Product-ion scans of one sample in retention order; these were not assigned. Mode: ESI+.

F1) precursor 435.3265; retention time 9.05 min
m/z 145.168   54 / 147.143   34 / 151.051   42 / 159.128   124 / 161.129   58 / 163.090   96 / 173.146   134 / 187.156   228 / 189.151   61 / 201.118   515 / 203.121   114 / 219.151   470 / 225.152   113 / 229.204   437 / 233.136   437 / 247.207   269 / 252.189   313 / 253.204   187 / 265.114   76 / 267.168   420 / 281.316   34 / 305.137   353 / 309.182   78 / 312.233   39 / 321.400   62 / 323.120   746 / 337.279   47 / 351.294   155 / 361.163   189 / 365.198   215 / 378.367   44 / 379.310   999 / 380.359   70 / 393.238   628 / 407.284   887 / 417.240   116.

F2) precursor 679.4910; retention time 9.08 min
m/z 177.138   53 / 200.143   71 / 223.220   69 / 279.231   72 / 283.273   34 / 301.273   31 / 308.866   80 / 369.407   58 / 383.323   70 / 405.182   36 / 423.469   110 / 511.414   79 / 573.409   51 / 581.408   58 / 602.581   56 / 610.778   75 / 611.636   232 / 612.142   69 / 616.622   119 / 619.863   66 / 620.646   155 / 621.318   50 / 634.302   107 / 635.409   80 / 647.278   97 / 661.300   999 / 662.340   196 / 667.739   195.

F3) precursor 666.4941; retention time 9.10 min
m/z 154.995   65 / 163.141   87 / 177.068   72 / 239.105   840 / 243.191   62 / 285.263   52 / 287.109   112 / 289.360   61 / 297.372   52 / 299.032   255 / 315.143   37 / 321.168   57 / 325.300   221 / 329.236   80 / 347.198   135 / 348.990   169 / 363.326   715 / 365.198   73 / 367.232   227 / 369.370   84 / 381.187   234 / 393.355   246 / 395.381   60 / 419.368   113 / 571.130   47 / 589.313   87 / 598.633   76 / 602.879   198 / 603.453   252 / 617.366   69 / 620.086   50 / 621.065   999 / 634.263   53 / 647.682   46 / 648.580   282 / 649.482   249.

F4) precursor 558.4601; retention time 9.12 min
m/z 136.917   37 / 191.047   56 / 205.187   47 / 283.198   252 / 284.153   251 / 301.177   105 / 302.258   129 / 540.391   999.

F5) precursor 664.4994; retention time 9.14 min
m/z 167.179   81 / 183.228   52 / 227.091   999 / 235.147   62 / 238.875   56 / 265.182   167 / 283.318   41 / 299.231   69 / 309.228   45 / 344.953   47 / 367.321   110 / 378.858   48 / 466.413   45 / 475.229   53 / 505.410   65 / 520.218   53 / 552.405   45 / 558.317   46 / 567.498   43 / 573.273   30 / 583.407   61 / 588.152   154 / 596.678   46 / 601.482   181 / 605.818   120 / 608.370   141 / 619.227   494 / 628.360   378 / 629.421   216 / 646.379   351 / 647.284   786 / 648.233   71.

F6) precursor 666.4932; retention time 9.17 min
m/z 165.179   95 / 167.085   64 / 205.175   49 / 209.186   42 / 219.206   98 / 227.129   90 / 231.007   50 / 239.011   772 / 287.190   60 / 299.026   272 / 315.286   72 / 325.283   76 / 329.174   45 / 347.123   169 / 348.893   176 / 355.314   49 / 363.321   324 / 367.316   303 / 369.276   124 / 381.229   130 / 391.435   126 / 393.327   214 / 395.316   65 / 477.093   61 / 575.566   73 / 589.257   119 / 596.354   58 / 598.495   45 / 602.768   135 / 603.337   177 / 621.072   999 / 628.814   47 / 644.896   47 / 647.606   65 / 648.343   210 / 649.322   128.

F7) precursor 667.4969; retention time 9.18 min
m/z 159.046   112 / 174.048   81 / 177.958   89 / 227.092   155 / 239.069   778 / 240.114   542 / 272.185   164 / 289.308   100 / 300.067   341 / 306.277   156 / 330.138   71 / 349.818   109 / 368.413   72 / 381.319   194 / 392.219   147 / 394.328   89 / 396.266   166 / 411.153   208 / 524.585   132 / 529.402   85 / 531.946   82 / 562.460   139 / 569.591   67 / 578.233   146 / 586.816   143 / 590.725   167 / 599.538   183 / 603.264   150 / 604.122   508 / 609.466   480 / 622.042   999 / 622.830   159 / 632.266   128 / 635.856   96 / 637.498   113 / 649.713   390.

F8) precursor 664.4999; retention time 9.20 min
m/z 176.952   77 / 178.132   61 / 183.135   173 / 190.955   62 / 197.949   75 / 227.206   999 / 241.094   86 / 248.228   57 / 253.265   152 / 256.048   56 / 265.050   114 / 277.279   99 / 299.175   296 / 327.131   73 / 389.414   66 / 409.319   66 / 420.409   55 / 488.412   65 / 503.136   56 / 520.409   84 / 551.050   61 / 565.592   72 / 576.402   60 / 583.584   70 / 595.901   94 / 601.521   356 / 608.384   486 / 619.064   319 / 619.690   69 / 632.140   59 / 632.674   73 / 636.231   61 / 646.263   174 / 646.889   690 / 647.555   685 / 655.130   57.

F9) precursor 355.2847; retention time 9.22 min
m/z 81.083   67 / 85.072   34 / 94.956   450 / 98.866   112 / 108.945   210 / 126.968   981 / 137.124   152 / 155.013   999 / 239.112   42 / 263.119   32 / 266.897   698 / 281.107   62 / 284.938   56 / 337.157   87.

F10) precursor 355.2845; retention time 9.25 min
m/z 81.051   32 / 85.042   42 / 94.950   366 / 99.053   74 / 108.955   199 / 126.949   965 / 137.063   119 / 154.980   999 / 266.943   623 / 281.178   63 / 284.936   36 / 337.178   63.

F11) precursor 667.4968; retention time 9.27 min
m/z 163.004   82 / 165.046   67 / 191.225   67 / 239.216   481 / 240.284   313 / 264.236   68 / 269.232   72 / 299.085   145 / 300.170   147 / 316.173   106 / 348.142   162 / 364.258   532 / 367.359   89 / 370.446   134 / 382.325   138 / 393.281   104 / 410.131   71 / 411.323   94 / 436.407   141 / 441.503   81 / 517.314   87 / 564.497   101 / 586.235   72 / 604.419   339 / 607.363   101 / 609.362   231 / 621.133   247 / 622.200   999 / 624.497   75 / 632.603   147 / 635.753   242 / 637.552   127 / 648.775   208 / 649.499   397 / 650.043   109 / 650.567   171.

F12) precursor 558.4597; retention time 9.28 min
m/z 137.028   98 / 138.069   37 / 191.075   60 / 192.072   46 / 283.181   263 / 284.157   291 / 301.217   104 / 302.142   175 / 540.345   999.

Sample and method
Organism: Mus musculus
MS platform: LTQ-FT Thermo Scientific
Material: hepatocyte lipid droplets
Method: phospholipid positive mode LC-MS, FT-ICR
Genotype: wild type
Treatment: fed normal chow diet
Project: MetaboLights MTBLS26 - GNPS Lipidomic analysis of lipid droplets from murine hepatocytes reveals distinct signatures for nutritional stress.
